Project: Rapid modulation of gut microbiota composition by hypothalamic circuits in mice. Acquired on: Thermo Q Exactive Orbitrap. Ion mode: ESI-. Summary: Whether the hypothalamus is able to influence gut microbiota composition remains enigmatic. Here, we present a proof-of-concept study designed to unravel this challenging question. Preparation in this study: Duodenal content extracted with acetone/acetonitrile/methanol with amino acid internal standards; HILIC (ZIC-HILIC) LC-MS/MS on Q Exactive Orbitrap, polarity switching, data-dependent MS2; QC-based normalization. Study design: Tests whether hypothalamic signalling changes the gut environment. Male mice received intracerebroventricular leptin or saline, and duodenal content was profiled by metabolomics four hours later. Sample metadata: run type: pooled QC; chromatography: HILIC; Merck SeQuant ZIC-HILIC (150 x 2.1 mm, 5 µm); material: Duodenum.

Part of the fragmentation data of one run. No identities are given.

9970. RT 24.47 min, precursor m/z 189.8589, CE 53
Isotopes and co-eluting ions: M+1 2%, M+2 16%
[61.9883, 100], [143.8665, 60], [161.8771, 44], [189.8591, 7]

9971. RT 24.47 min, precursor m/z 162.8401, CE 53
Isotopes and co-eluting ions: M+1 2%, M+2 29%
[61.9884, 21], [62.0783, 4], [79.1024, 5], [86.1218, 4], [91.9926, 8], [162.8404, 100]

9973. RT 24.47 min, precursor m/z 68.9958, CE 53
[52.6440, 74], [56.2370, 100], [58.0582, 83], [58.2119, 96]

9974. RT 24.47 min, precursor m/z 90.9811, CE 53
[51.3770, 100]

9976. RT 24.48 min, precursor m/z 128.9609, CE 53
[60.4085, 7], [63.5301, 7], [84.3409, 8], [84.9436, 100], [91.6434, 8], [91.9897, 14], [120.2161, 7]

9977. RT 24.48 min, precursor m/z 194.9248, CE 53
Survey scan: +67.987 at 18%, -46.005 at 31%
[54.0858, 84], [55.7594, 92], [59.0312, 89], [91.4076, 100], [105.6395, 95]

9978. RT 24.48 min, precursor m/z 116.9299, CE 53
[73.0297, 100], [99.9209, 19], [99.9270, 51], [116.9297, 26]

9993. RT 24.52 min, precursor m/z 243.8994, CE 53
[61.9883, 100], [89.9266, 4], [243.8995, 2]

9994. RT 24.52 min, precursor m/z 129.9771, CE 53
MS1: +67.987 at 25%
[61.9883, 100], [86.6874, 3]

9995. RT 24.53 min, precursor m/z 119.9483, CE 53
[61.9884, 100], [62.6591, 4], [92.8529, 5]

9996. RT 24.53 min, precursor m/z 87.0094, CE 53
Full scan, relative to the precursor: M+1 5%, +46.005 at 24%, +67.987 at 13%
[51.6435, 57], [52.2025, 60], [55.3564, 58], [56.7633, 71], [56.9026, 66], [57.8623, 72], [85.4936, 82], [87.0095, 100]

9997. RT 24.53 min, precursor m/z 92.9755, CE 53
[68.4552, 100]

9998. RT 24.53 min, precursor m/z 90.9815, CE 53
[50.3956, 81], [57.4821, 85], [63.7425, 83], [66.5269, 98], [68.6066, 100], [85.7584, 94]

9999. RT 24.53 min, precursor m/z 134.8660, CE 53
[57.0296, 5], [65.0145, 44], [66.0099, 19], [85.1111, 5], [89.0249, 16], [91.9909, 7], [92.0262, 100], [92.9591, 6], [133.0174, 9], [134.8667, 95]

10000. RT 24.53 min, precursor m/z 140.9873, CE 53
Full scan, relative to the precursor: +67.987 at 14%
[60.0882, 79], [61.4775, 88], [68.2029, 80], [86.6783, 100], [104.6323, 94]

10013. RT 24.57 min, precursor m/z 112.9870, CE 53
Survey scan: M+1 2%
[68.9958, 100], [112.9871, 4]

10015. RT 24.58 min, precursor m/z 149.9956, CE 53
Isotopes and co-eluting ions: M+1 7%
[54.0361, 81], [112.7812, 84], [125.7060, 96], [131.4767, 87], [134.3809, 100]

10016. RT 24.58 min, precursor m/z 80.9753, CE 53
[55.1105, 100]

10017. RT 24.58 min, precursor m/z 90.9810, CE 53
[54.5089, 88], [58.8930, 94], [67.6572, 100]

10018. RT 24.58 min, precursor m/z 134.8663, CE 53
[65.0146, 38], [66.0098, 13], [70.0354, 7], [89.0249, 17], [92.0263, 98], [92.0817, 7], [134.8668, 100]

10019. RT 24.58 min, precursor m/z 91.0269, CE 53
[73.2322, 100], [86.7319, 96]

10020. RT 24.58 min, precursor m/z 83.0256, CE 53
[51.2407, 12], [56.4409, 16], [61.7917, 14], [83.0255, 100]

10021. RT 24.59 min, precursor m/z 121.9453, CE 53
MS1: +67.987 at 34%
[52.9628, 9], [61.9883, 100], [91.9913, 16], [94.0309, 46]

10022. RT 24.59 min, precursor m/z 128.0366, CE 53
[54.8272, 55], [68.7507, 54], [71.2270, 55], [74.3478, 63], [75.3439, 61], [82.8225, 63], [87.4362, 58], [128.0368, 100]

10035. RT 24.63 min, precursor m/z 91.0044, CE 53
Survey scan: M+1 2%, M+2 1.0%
[56.9540, 100], [78.8365, 98]

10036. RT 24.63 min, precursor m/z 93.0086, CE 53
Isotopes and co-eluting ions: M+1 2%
[51.8024, 54], [65.0146, 86], [86.3552, 60], [87.2196, 68], [88.8583, 70], [93.0105, 100]

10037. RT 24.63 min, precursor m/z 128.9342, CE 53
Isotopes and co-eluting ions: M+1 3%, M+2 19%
[56.3590, 6], [60.5275, 8], [61.8003, 7], [63.7472, 7], [84.9437, 100], [91.9905, 18]

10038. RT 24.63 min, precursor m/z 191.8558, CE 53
[50.9210, 4], [61.9883, 100], [73.9382, 4], [145.8633, 44], [163.8736, 28], [185.2331, 5], [191.8560, 8]

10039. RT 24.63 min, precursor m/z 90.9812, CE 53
[54.8952, 100]

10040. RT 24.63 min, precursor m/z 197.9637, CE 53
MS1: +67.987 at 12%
[61.9883, 100], [68.9958, 12], [91.9899, 6], [98.9369, 4], [113.0109, 4]
